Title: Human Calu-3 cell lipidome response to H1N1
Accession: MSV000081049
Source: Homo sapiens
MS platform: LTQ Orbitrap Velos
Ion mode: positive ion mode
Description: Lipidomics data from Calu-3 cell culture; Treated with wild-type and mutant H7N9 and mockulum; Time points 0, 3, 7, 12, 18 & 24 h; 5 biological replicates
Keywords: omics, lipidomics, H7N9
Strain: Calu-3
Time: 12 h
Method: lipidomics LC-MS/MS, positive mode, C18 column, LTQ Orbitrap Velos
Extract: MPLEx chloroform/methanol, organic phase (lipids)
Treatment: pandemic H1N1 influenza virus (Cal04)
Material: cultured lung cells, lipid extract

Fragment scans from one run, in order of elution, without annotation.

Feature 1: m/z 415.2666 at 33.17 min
mz | 301.1128 | 302.1378 | 303.1208 | 397.2639
I | 44 | 100 | 37 | 10

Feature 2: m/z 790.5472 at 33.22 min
mz | 184.0499 | 309.1771 | 419.6505 | 452.3510 | 591.5609 | 605.6639 | 654.4118 | 679.1816 | 692.3005 | 703.7067 | 731.7479 | 754.7009 | 772.5432 | 773.4987
I | 13 | 10 | 25 | 14 | 36 | 100 | 11 | 13 | 15 | 13 | 27 | 12 | 51 | 51

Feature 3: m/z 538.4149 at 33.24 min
mz | 104.1060 | 124.9985 | 149.0432 | 167.9778 | 184.0713 | 240.0965 | 281.0480 | 283.0448 | 299.0589 | 301.0555 | 417.0305 | 538.4158
I | 100 | 2 | 2 | 2 | 14 | 1 | 2 | 2 | 3 | 3 | 3 | 94

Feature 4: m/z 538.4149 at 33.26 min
mz | 184.0383 | 280.9534 | 281.9226 | 283.0888 | 477.7104 | 478.4087 | 479.4093 | 480.3492 | 490.8906 | 505.0418 | 506.1718 | 520.3779 | 521.1703 | 522.1936
I | 5 | 11 | 6 | 11 | 4 | 6 | 3 | 6 | 3 | 45 | 5 | 31 | 100 | 8

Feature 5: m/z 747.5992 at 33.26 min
mz | 124.9984 | 184.0711 | 185.0747 | 463.2139
I | 1 | 100 | 12 | 1

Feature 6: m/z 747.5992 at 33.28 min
mz | 184.0173 | 185.0650 | 219.2454 | 220.1809 | 401.3021 | 463.1781 | 487.3774 | 508.1250 | 606.6329 | 623.7485 | 649.5442 | 686.4075 | 729.5090 | 730.4557
I | 100 | 13 | 13 | 9 | 4 | 8 | 3 | 4 | 12 | 3 | 9 | 3 | 19 | 16

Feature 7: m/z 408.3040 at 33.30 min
mz | 180.2033 | 212.2529 | 219.1633 | 264.2870 | 286.9948 | 296.2189 | 308.1659 | 350.4228 | 362.7785 | 373.2157 | 389.4728 | 390.2815 | 391.3037 | 399.4041
I | 7 | 7 | 12 | 13 | 32 | 7 | 11 | 12 | 21 | 16 | 15 | 100 | 33 | 61

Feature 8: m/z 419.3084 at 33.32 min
mz | 85.1056 | 127.0766 | 131.0876 | 149.0613 | 167.0025 | 265.1754 | 275.0690 | 293.1935 | 327.3300 | 345.3288 | 359.0789 | 383.4248 | 401.2814 | 402.3312
I | 9 | 43 | 7 | 25 | 29 | 6 | 100 | 41 | 75 | 15 | 5 | 7 | 79 | 14

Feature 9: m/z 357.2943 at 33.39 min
mz | 115.1253 | 133.1329 | 239.2553 | 245.1010 | 269.1513 | 270.0882 | 296.9382 | 313.1980 | 321.1962 | 325.3010 | 326.7747 | 329.1489 | 339.3013 | 348.2388
I | 61 | 20 | 21 | 100 | 20 | 20 | 24 | 35 | 34 | 71 | 22 | 23 | 77 | 24

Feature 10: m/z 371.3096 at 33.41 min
mz | 110.9712 | 129.0914 | 146.9688 | 195.0473 | 241.0689 | 259.1310 | 286.9560 | 295.0721 | 311.0068 | 329.0533 | 353.1770 | 354.3060 | 355.1385 | 371.3113
I | 4 | 21 | 23 | 2 | 31 | 100 | 1 | 2 | 3 | 13 | 11 | 4 | 35 | 1

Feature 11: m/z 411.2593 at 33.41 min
mz | 109.1000 | 125.1310 | 175.0132 | 217.0156 | 231.0751 | 287.1369 | 299.1363 | 327.0734 | 355.1988 | 369.1202 | 411.2624
I | 1 | 7 | 49 | 4 | 100 | 2 | 3 | 9 | 76 | 10 | 16

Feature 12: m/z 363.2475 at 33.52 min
mz | 99.0844 | 123.1084 | 148.9455 | 233.1501 | 247.0398 | 251.0875 | 265.0978 | 301.2564 | 303.1795 | 317.1982 | 319.1065 | 327.3785 | 345.2884 | 346.2066
I | 34 | 2 | 23 | 3 | 100 | 3 | 10 | 2 | 6 | 2 | 3 | 2 | 19 | 5

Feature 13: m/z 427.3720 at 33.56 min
mz | 111.0491 | 128.9570 | 141.1134 | 251.2455 | 269.1389 | 270.1144 | 287.1914 | 315.2671 | 367.3076 | 409.3629 | 410.3021
I | 3 | 11 | 1 | 1 | 100 | 2 | 22 | 1 | 3 | 5 | 2

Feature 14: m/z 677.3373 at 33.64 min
mz | 184.0263 | 450.4885 | 463.1274 | 496.6577 | 596.2593 | 603.7963 | 617.3451 | 619.2938 | 633.1028 | 635.4918 | 650.0735 | 658.6262 | 659.4646 | 660.3662
I | 60 | 37 | 22 | 26 | 26 | 23 | 100 | 52 | 42 | 23 | 22 | 45 | 79 | 72

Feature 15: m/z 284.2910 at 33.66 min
mz | 109.0767 | 158.1120 | 175.0079 | 195.0644 | 224.0681 | 228.0511 | 239.1261 | 240.0074 | 242.1084 | 243.0797 | 248.1479 | 266.1100 | 267.1260 | 284.2920
I | 8 | 7 | 8 | 8 | 11 | 9 | 32 | 13 | 11 | 8 | 14 | 100 | 52 | 26

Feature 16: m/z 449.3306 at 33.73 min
mz | 192.0166 | 290.1619 | 344.8754 | 371.2551 | 386.1321 | 389.1301 | 393.0955 | 403.3061 | 404.4120 | 405.2126 | 413.7479 | 431.3020 | 432.2600 | 440.7404
I | 12 | 14 | 18 | 11 | 11 | 60 | 17 | 16 | 28 | 22 | 25 | 100 | 46 | 13

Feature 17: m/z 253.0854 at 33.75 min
mz | 109.0813 | 151.0250 | 169.0301 | 175.0031 | 177.1475 | 193.0061 | 194.9681 | 196.1459 | 207.0978 | 211.0114 | 217.1173 | 225.1199 | 235.1564 | 236.2582
I | 7 | 4 | 6 | 8 | 11 | 44 | 100 | 4 | 18 | 80 | 21 | 6 | 93 | 5

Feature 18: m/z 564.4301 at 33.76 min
mz | 104.1060 | 124.9985 | 133.0844 | 184.0712 | 564.4321
I | 100 | 4 | 2 | 18 | 37

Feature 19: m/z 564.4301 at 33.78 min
mz | 477.3728 | 479.3195 | 480.0772 | 503.3798 | 504.3544 | 505.2517 | 506.5049 | 521.2335 | 529.5781 | 545.8359 | 546.6014 | 547.3656 | 548.3771 | 555.7694
I | 11 | 7 | 5 | 7 | 16 | 6 | 6 | 7 | 7 | 10 | 20 | 100 | 6 | 8

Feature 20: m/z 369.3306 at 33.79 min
mz | 85.0430 | 259.2608 | 267.2327 | 281.0618 | 285.2438 | 295.2578 | 309.2143 | 311.2064 | 313.3390 | 324.3777 | 327.1624 | 339.3736 | 351.3244 | 352.2894
I | 72 | 11 | 100 | 20 | 35 | 10 | 12 | 11 | 9 | 12 | 74 | 28 | 39 | 12

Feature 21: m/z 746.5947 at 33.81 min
mz | 183.9847 | 219.1286 | 220.1406 | 547.4028 | 561.5558 | 605.4572 | 631.7134 | 645.3059 | 673.3218 | 686.2251 | 688.8224 | 710.2853 | 728.4978 | 729.4912
I | 100 | 10 | 6 | 6 | 6 | 31 | 6 | 4 | 4 | 4 | 5 | 4 | 24 | 24

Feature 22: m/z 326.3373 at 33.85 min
mz | 183.0212 | 210.1725 | 222.0451 | 238.8577 | 251.0083 | 266.0304 | 267.0884 | 268.2710 | 284.2629 | 291.2136 | 294.2754 | 298.1030 | 308.2801 | 309.2225
I | 38 | 17 | 10 | 14 | 81 | 47 | 51 | 12 | 13 | 17 | 15 | 10 | 78 | 100

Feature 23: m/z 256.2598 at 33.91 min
mz | 129.9332 | 168.1819 | 169.0764 | 195.7830 | 197.1223 | 198.2064 | 211.2655 | 214.0736 | 214.9963 | 219.2440 | 220.2127 | 221.2581 | 238.1302 | 239.1440
I | 5 | 6 | 5 | 9 | 8 | 8 | 7 | 7 | 5 | 7 | 14 | 3 | 100 | 49

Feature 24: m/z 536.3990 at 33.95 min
mz | 240.1372 | 281.0188 | 282.0317 | 416.3142 | 476.3812 | 477.3624 | 478.3880 | 491.9594 | 503.1799 | 504.1618 | 518.4515 | 519.1701 | 520.1520 | 527.6799
I | 2 | 27 | 2 | 4 | 2 | 2 | 2 | 2 | 36 | 6 | 16 | 100 | 14 | 2

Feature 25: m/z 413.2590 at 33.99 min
mz | 129.0614 | 255.2473 | 269.1805 | 273.3144 | 287.1904 | 301.1517 | 302.2647 | 313.1105 | 353.1132 | 355.1027 | 370.1271 | 371.0800 | 377.3112 | 395.2106
I | 15 | 24 | 33 | 9 | 8 | 100 | 8 | 11 | 6 | 8 | 6 | 9 | 8 | 32

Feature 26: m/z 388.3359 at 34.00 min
mz | 205.1045 | 296.3468 | 311.2733 | 328.3096 | 330.1906 | 338.1918 | 343.2209 | 346.1950 | 352.4044 | 353.1853 | 361.1112 | 370.3439 | 371.2169 | 371.9827
I | 5 | 9 | 8 | 11 | 9 | 7 | 5 | 12 | 6 | 5 | 7 | 45 | 100 | 5

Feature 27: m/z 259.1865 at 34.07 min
mz | 129.0628 | 145.1739 | 147.1073 | 153.0564 | 175.2265 | 176.8304 | 177.9868 | 185.1286 | 199.1377 | 200.0658 | 203.0895 | 217.1746 | 241.0982 | 242.2234
I | 28 | 4 | 100 | 8 | 9 | 5 | 4 | 4 | 5 | 5 | 7 | 6 | 89 | 26

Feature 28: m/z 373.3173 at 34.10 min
mz | 129.0587 | 130.0465 | 130.9823 | 147.0589 | 147.9404 | 149.0674 | 187.0452 | 242.1340 | 243.1667 | 259.2718 | 260.1455 | 261.1584 | 355.2573 | 357.1676
I | 21 | 10 | 11 | 23 | 14 | 12 | 7 | 14 | 41 | 18 | 57 | 100 | 12 | 10

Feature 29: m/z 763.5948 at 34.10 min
mz | 112.1076 | 123.0053 | 183.2131 | 184.0711 | 185.0746 | 186.0755 | 188.1593 | 189.7988 | 226.0465 | 410.6884 | 464.8615 | 531.2545 | 578.5181
I | 3 | 3 | 3 | 100 | 21 | 13 | 3 | 3 | 2 | 2 | 3 | 3 | 4

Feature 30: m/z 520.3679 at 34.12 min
mz | 98.9833 | 109.0999 | 133.0843 | 142.0247 | 155.0085 | 198.0501 | 225.0811 | 348.3583 | 366.3688 | 430.0383 | 431.0402 | 446.3336 | 502.3589 | 520.3681
I | 1 | 1 | 4 | 2 | 6 | 1 | 2 | 100 | 59 | 1 | 2 | 16 | 39 | 53

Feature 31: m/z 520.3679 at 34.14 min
mz | 348.3838 | 366.3469 | 435.1158 | 446.3001 | 477.3303 | 502.4142 | 503.3647 | 504.1814
I | 4 | 32 | 1 | 1 | 2 | 100 | 13 | 2

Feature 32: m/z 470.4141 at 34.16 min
mz | 100.0770 | 298.2843 | 323.2953 | 385.1180 | 407.3658 | 410.2218 | 410.9826 | 412.3127 | 425.3574 | 426.0090 | 427.0308 | 452.2741 | 453.2841 | 461.6727
I | 90 | 20 | 19 | 32 | 21 | 35 | 25 | 37 | 18 | 22 | 19 | 100 | 100 | 43

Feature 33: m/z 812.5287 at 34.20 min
mz | 207.9386 | 454.3688 | 461.2625 | 605.6062 | 627.5635 | 628.6201 | 645.5806 | 714.5884 | 725.5446 | 753.5597 | 768.5854 | 794.4755 | 795.5958 | 812.5178
I | 67 | 6 | 6 | 85 | 85 | 5 | 7 | 46 | 100 | 17 | 10 | 20 | 6 | 29

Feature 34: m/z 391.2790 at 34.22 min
mz | 113.0774 | 148.9605 | 166.9846 | 261.0087 | 279.0939 | 373.2794
I | 24 | 83 | 20 | 26 | 100 | 1

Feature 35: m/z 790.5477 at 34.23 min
mz | 184.0500 | 515.4883 | 591.4220 | 605.5803 | 643.3522 | 654.4805 | 731.6202 | 732.5133 | 747.5460 | 763.2050 | 764.2031 | 772.5398 | 773.6548 | 790.5513
I | 3 | 6 | 5 | 100 | 6 | 4 | 16 | 3 | 5 | 3 | 2 | 11 | 17 | 14

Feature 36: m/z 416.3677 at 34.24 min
mz | 111.0430 | 119.0842 | 120.9317 | 129.0531 | 158.1197 | 207.2339 | 296.3275 | 297.2740 | 298.3450 | 349.8770 | 373.0176 | 375.0369 | 381.2190
I | 3 | 100 | 2 | 3 | 2 | 2 | 22 | 3 | 3 | 2 | 2 | 2 | 2

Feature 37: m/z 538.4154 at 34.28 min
mz | 281.0536 | 283.0960 | 417.3606 | 452.9227 | 454.0561 | 460.3581 | 461.7451 | 477.3847 | 478.3810 | 480.2357 | 505.1888 | 519.7582 | 521.0506 | 521.9802
I | 8 | 4 | 4 | 4 | 4 | 4 | 3 | 25 | 6 | 3 | 20 | 4 | 100 | 11

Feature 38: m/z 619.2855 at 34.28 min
mz | 117.0088 | 147.0189 | 165.0291 | 305.0906 | 361.1521 | 417.2144 | 451.1022 | 473.2760 | 477.1536 | 507.1638 | 533.2150 | 563.2255 | 589.2775 | 619.2877
I | 44 | 3 | 1 | 1 | 8 | 7 | 1 | 2 | 1 | 5 | 7 | 8 | 30 | 100

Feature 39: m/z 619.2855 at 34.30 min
mz | 361.2230 | 417.3164 | 451.0482 | 473.4071 | 507.2119 | 519.4147 | 533.3442 | 534.3506 | 559.2897 | 561.1835 | 563.2744 | 589.3272 | 590.0626 | 601.4754
I | 5 | 8 | 2 | 5 | 9 | 1 | 4 | 1 | 1 | 1 | 61 | 100 | 1 | 2

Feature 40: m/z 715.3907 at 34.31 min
mz | 184.0705 | 377.1640 | 547.2092 | 603.2715 | 659.3328 | 715.3953
I | 1 | 1 | 5 | 57 | 74 | 100

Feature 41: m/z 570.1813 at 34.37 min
mz | 311.3691 | 371.2415 | 372.0903 | 373.1129 | 509.4455 | 510.4307 | 511.8837 | 512.9393 | 521.1128 | 534.3208 | 550.4080 | 552.2111 | 553.3843 | 562.1726
I | 3 | 25 | 4 | 19 | 22 | 5 | 3 | 3 | 100 | 4 | 4 | 21 | 37 | 19

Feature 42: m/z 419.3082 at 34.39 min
mz | 123.1162 | 149.0216 | 152.0478 | 164.9183 | 265.2521 | 295.9415 | 313.1044 | 327.1074 | 404.1502
I | 9 | 100 | 5 | 9 | 9 | 6 | 9 | 10 | 7

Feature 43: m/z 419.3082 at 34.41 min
mz | 85.0687 | 127.1655 | 149.0685 | 167.0387 | 265.2930 | 273.9986 | 275.0986 | 293.1238 | 359.3041 | 361.2481 | 391.2956 | 401.2596 | 402.2598 | 410.7721
I | 11 | 71 | 14 | 3 | 12 | 6 | 100 | 50 | 10 | 10 | 3 | 29 | 21 | 14

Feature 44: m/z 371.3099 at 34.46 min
mz | 111.0098 | 129.0004 | 147.0119 | 241.1576 | 259.1554 | 329.0306 | 355.0889
I | 3 | 24 | 21 | 28 | 100 | 1 | 3

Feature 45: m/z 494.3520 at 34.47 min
mz | 142.0254 | 155.0088 | 322.3432 | 340.3536 | 420.3189 | 476.3443 | 494.3540
I | 2 | 7 | 100 | 61 | 15 | 47 | 68

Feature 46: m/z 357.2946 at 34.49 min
mz | 115.0377 | 128.9532 | 133.0477 | 213.1553 | 227.9224 | 237.9184 | 267.9645 | 268.9670 | 285.0080 | 287.0033 | 316.8543 | 317.8565 | 326.8494 | 327.8560
I | 48 | 4 | 3 | 2 | 18 | 5 | 27 | 3 | 2 | 18 | 100 | 4 | 27 | 3

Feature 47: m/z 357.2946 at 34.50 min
mz | 113.0913 | 114.9528 | 133.0240 | 227.0397 | 245.1370 | 265.2927 | 268.9813 | 283.2030 | 296.8973 | 299.2363 | 321.1721 | 322.3314 | 339.1511 | 340.1233
I | 11 | 37 | 19 | 19 | 100 | 3 | 3 | 4 | 10 | 3 | 3 | 4 | 23 | 6

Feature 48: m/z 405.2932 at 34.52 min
mz | 113.0974 | 127.0343 | 148.9416 | 261.0882 | 275.1262 | 279.1596 | 289.1960 | 293.1805 | 323.1944 | 331.1794 | 345.2244 | 361.3581 | 387.2341 | 388.3078
I | 43 | 64 | 16 | 100 | 68 | 86 | 17 | 18 | 15 | 14 | 14 | 13 | 92 | 31

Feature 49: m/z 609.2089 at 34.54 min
mz | 357.7886 | 380.2196 | 463.2691 | 527.2530 | 533.3212 | 535.3243 | 547.3522 | 549.4954 | 550.5021 | 551.3586 | 581.6324 | 591.4400 | 592.4455 | 599.8433
I | 16 | 17 | 25 | 17 | 15 | 16 | 20 | 16 | 18 | 48 | 24 | 100 | 79 | 16

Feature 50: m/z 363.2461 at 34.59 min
mz | 90.9506 | 109.0999 | 149.0216 | 182.1899 | 219.7570 | 243.7259 | 305.9464 | 322.8505 | 334.7078
I | 6 | 8 | 100 | 6 | 6 | 7 | 6 | 27 | 7

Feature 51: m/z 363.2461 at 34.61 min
mz | 99.1167 | 149.0448 | 247.1138 | 250.9983 | 265.2047 | 287.1574 | 289.3201 | 303.2034 | 307.1421 | 321.2133 | 327.1721 | 331.3203 | 345.3340 | 346.3502
I | 22 | 22 | 100 | 2 | 18 | 2 | 3 | 6 | 3 | 3 | 4 | 3 | 16 | 4

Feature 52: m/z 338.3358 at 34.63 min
mz | 129.0893 | 162.0887 | 172.1093 | 174.1947 | 207.0823 | 237.2292 | 256.2413 | 265.2845 | 278.3357 | 302.2832 | 303.3401 | 310.1934 | 320.2711 | 321.2640
I | 3 | 4 | 3 | 2 | 5 | 4 | 100 | 3 | 10 | 7 | 3 | 5 | 43 | 24

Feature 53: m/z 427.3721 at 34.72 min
mz | 111.0403 | 128.9821 | 141.0667 | 251.2009 | 269.1883 | 287.1910 | 315.2899 | 324.3211 | 353.2061 | 367.2531 | 409.2376 | 410.3394
I | 3 | 14 | 3 | 1 | 100 | 23 | 1 | 1 | 1 | 3 | 7 | 5

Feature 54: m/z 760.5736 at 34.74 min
mz | 184.0133 | 185.0497 | 282.2219 | 429.1970 | 497.5204 | 505.2608 | 576.6636 | 676.2809 | 688.3665 | 703.4594 | 717.3669 | 725.4309 | 743.6294 | 744.5428
I | 100 | 14 | 4 | 4 | 4 | 6 | 6 | 5 | 7 | 4 | 5 | 4 | 14 | 18

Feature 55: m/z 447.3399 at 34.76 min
mz | 99.1113 | 141.1332 | 245.0405 | 289.1845 | 307.1789 | 359.0521 | 365.1858 | 387.1275 | 391.1521 | 401.2732 | 429.2768 | 430.1431 | 431.0912 | 447.3336
I | 11 | 49 | 10 | 87 | 57 | 8 | 13 | 16 | 100 | 8 | 88 | 27 | 50 | 34

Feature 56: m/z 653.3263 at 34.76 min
mz | 117.0088 | 147.0191 | 159.0185 | 184.0711 | 189.0290 | 211.0490 | 241.0598 | 245.0912 | 259.0103 | 353.1837 | 383.1949 | 391.1033 | 417.1549 | 447.1635
I | 100 | 20 | 17 | 22 | 62 | 20 | 38 | 52 | 13 | 37 | 20 | 29 | 11 | 30

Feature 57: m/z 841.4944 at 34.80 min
mz | 207.9924 | 581.5674 | 634.5910 | 656.6493 | 705.5997 | 747.6035 | 756.5037 | 782.6611 | 783.6523 | 791.4093 | 814.1742 | 823.7034 | 824.6647 | 833.0784
I | 26 | 45 | 31 | 100 | 38 | 19 | 53 | 42 | 38 | 27 | 28 | 56 | 21 | 23

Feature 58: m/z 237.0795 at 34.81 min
mz | 116.9669 | 134.9772 | 152.9875 | 195.0340 | 227.9227 | 237.0807
I | 53 | 8 | 2 | 100 | 1 | 13

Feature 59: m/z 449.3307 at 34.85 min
mz | 304.2377 | 335.2861 | 349.2214 | 377.1823 | 389.1548 | 392.2277 | 393.2399 | 405.2592 | 407.8148 | 413.4969 | 414.1225 | 421.1274 | 431.3023 | 432.1997
I | 10 | 9 | 9 | 8 | 29 | 11 | 15 | 11 | 9 | 16 | 9 | 11 | 100 | 22

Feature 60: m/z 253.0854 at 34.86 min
mz | 59.0458 | 125.0912 | 169.1593 | 175.1133 | 177.0829 | 193.0115 | 194.9840 | 196.1228 | 197.1609 | 207.2000 | 211.0063 | 217.1502 | 225.2075 | 235.1671
I | 23 | 4 | 4 | 11 | 5 | 33 | 95 | 4 | 7 | 12 | 74 | 19 | 7 | 100
